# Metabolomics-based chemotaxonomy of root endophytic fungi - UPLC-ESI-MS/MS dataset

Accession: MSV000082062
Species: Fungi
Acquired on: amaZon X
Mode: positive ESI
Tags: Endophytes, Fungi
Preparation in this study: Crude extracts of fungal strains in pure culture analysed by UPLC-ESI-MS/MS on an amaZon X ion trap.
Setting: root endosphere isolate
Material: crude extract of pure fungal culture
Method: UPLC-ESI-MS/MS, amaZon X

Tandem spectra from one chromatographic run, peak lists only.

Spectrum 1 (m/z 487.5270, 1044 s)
strong (>30%): 264.167 305.103 429.255 471.203 485.304
medium (5-30%): 283.189 346.123 359.326 367.287 371.105 427.341 430.306 439.401 441.179 442.299 468.360 469.346 470.347

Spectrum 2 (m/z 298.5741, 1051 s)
strong (>30%): 131.022 252.147 253.120 270.178
medium (5-30%): 100.084 201.861 236.053 256.240
weak (<5%): 269.166

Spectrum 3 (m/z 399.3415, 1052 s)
strong (>30%): 198.979 296.279 299.118 311.218 341.140 381.200 382.127
medium (5-30%): 143.098 147.100 156.967 215.040 217.084 230.988 265.197 283.173 300.108 313.185 383.242

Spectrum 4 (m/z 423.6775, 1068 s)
strong (>30%): 149.079 175.126 177.133 191.117 205.116 217.158 219.167 231.178 243.135 245.108 257.227 271.202 285.205 299.214 377.206 407.185
medium (5-30%): 161.099 339.274

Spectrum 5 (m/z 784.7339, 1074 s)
strong (>30%): 391.650 449.251 493.330 504.271 520.274 599.428 601.480 602.507 615.492 631.424 699.428 749.487 757.211 761.449 766.544 770.679 772.466 781.530

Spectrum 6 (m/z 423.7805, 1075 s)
strong (>30%): 146.997 149.116 175.063 189.163 191.182 203.174 205.132 217.175 231.201 245.126 271.220 285.247 299.295 327.188 377.245 399.685 405.303 407.103

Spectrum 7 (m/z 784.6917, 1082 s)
strong (>30%): 314.272 408.022 415.023 502.213 502.485 504.289 522.325 598.427 623.553 682.422 720.987 737.409 747.928 758.303 760.539 765.297 766.175 766.515

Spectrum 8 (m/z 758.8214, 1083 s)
strong (>30%): 573.504 664.285 665.263 710.347 737.665 738.496 741.329
medium (5-30%): 414.922 503.211 576.504 577.272 716.302 717.414 722.311 734.263 739.364 740.593 755.593

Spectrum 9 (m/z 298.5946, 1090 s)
strong (>30%): 103.116 119.019 121.032 179.937 187.897 196.099 198.991 240.029 241.053 247.147 250.960 256.928 270.293 273.835 274.929 280.095 289.710
medium (5-30%): 270.928

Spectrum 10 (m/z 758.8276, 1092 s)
strong (>30%): 710.286 738.530 739.604 740.520
medium (5-30%): 312.178 429.043 502.181 573.464 573.794 574.486 576.523 623.616 660.117 686.151 711.309 727.228 739.243 741.487

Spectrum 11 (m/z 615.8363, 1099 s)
strong (>30%): 523.486 597.418 598.340
medium (5-30%): 227.164 241.176 367.296 440.460 475.929 505.377 528.207 550.241 571.225 575.184 576.112 593.004 596.118 597.032 599.218

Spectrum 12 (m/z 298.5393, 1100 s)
strong (>30%): 279.301
medium (5-30%): 113.085 118.990 143.053 199.969 209.990 213.834 233.866 239.149 241.147 242.085 254.272 269.834 275.898 279.897 280.124 282.272 287.866

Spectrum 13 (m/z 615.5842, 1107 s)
strong (>30%): 303.241 334.098 388.929 415.150 513.397 528.326 537.290 543.352 554.679 573.107 581.545 587.710 596.439 597.183 597.498 598.429 599.054 606.494

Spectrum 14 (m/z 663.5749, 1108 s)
strong (>30%): 543.353 544.305 551.270 607.348
medium (5-30%): 336.061 337.145 495.253 496.212 545.323 549.246 552.286 577.249 608.260 647.325
weak (<5%): 335.178 551.574 583.257 616.433

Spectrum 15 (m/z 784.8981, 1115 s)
strong (>30%): 593.858 677.582 684.612 685.400 685.856 691.180 722.865 723.498 723.860 725.626 735.522 737.257 739.676 762.472 764.936 766.058 767.706 769.148

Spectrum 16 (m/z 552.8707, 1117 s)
strong (>30%): 361.869
medium (5-30%): 362.872 455.217 474.061 491.556 491.792 492.182 492.833 493.653 493.917 494.303 497.510 523.487 523.703 524.005 524.810 534.182 537.298

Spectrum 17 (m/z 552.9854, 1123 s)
strong (>30%): 361.851
medium (5-30%): 362.822 455.221 490.058 491.090 492.298 492.533 493.247 493.550 493.792 494.981 496.473 497.019 497.518 523.092 523.414 523.974 534.231

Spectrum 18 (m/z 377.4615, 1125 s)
strong (>30%): 157.066 159.086 171.073 197.124 251.139
medium (5-30%): 195.091 199.089 213.156 252.068 253.118 293.127 294.247 297.201 332.091 332.857 347.231 359.175 361.301

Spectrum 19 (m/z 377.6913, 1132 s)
strong (>30%): 157.061 159.091 171.108 251.133 253.171
medium (5-30%): 158.148 172.155 183.040 185.095 194.994 197.162 198.054 211.007 213.130 293.087 332.051 332.848 335.273

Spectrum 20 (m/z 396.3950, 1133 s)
strong (>30%): 253.116 271.143 337.263 338.293 363.282 377.256 378.298
medium (5-30%): 199.089 251.109 254.135 268.103 269.137 272.111 308.105 310.094 311.171 364.293 381.263

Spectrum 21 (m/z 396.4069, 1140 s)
strong (>30%): 251.149 253.200 269.114 271.121 293.193 311.157 337.281 354.047 363.207 364.292 377.271 378.230
medium (5-30%): 213.141 254.114 297.139 338.252 350.193 381.299

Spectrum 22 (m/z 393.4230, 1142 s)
strong (>30%): 251.130 267.178 268.112 269.134 335.107 365.237 376.276 377.294
medium (5-30%): 201.146 222.022 241.997 291.191 297.087 309.194 331.322 375.007 375.246 379.241

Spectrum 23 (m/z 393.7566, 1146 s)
strong (>30%): 251.146 268.121 269.091 376.267 377.276
medium (5-30%): 173.038 195.048 211.133 249.145 252.026 253.120 267.156 283.118 293.105 295.176 309.141 311.241 375.246

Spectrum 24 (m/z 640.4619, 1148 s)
strong (>30%): 196.077 427.317 590.742
medium (5-30%): 185.866 214.022 382.151 415.022 527.192 540.210 549.849 581.025 581.561 594.654 595.678 622.272 623.335 634.054 637.741

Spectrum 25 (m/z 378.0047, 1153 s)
strong (>30%): 157.087 159.088 171.103 185.133 253.132 295.160 309.160
medium (5-30%): 133.080 145.052 175.127 211.125 213.232 225.231 237.200 239.135 251.155 269.290 293.170

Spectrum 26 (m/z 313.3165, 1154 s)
strong (>30%): 131.116 132.052 138.991 145.053 187.215 218.992 239.191 257.213 267.127 277.235 284.921 293.804 294.187 295.178 296.303 296.960 302.866
medium (5-30%): 269.179

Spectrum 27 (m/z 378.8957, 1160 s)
strong (>30%): 145.009 157.095 159.071 171.119 253.146 295.169 309.200
medium (5-30%): 142.015 155.140 194.944 199.138 239.110 252.168 254.168 255.129 269.183 283.086 293.195

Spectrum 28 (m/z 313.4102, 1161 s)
strong (>30%): 149.115 187.059 203.178 283.803 284.180 296.272
medium (5-30%): 151.084 170.022 187.126 201.146 223.051 235.114 257.205 291.146 293.705 294.052 295.334
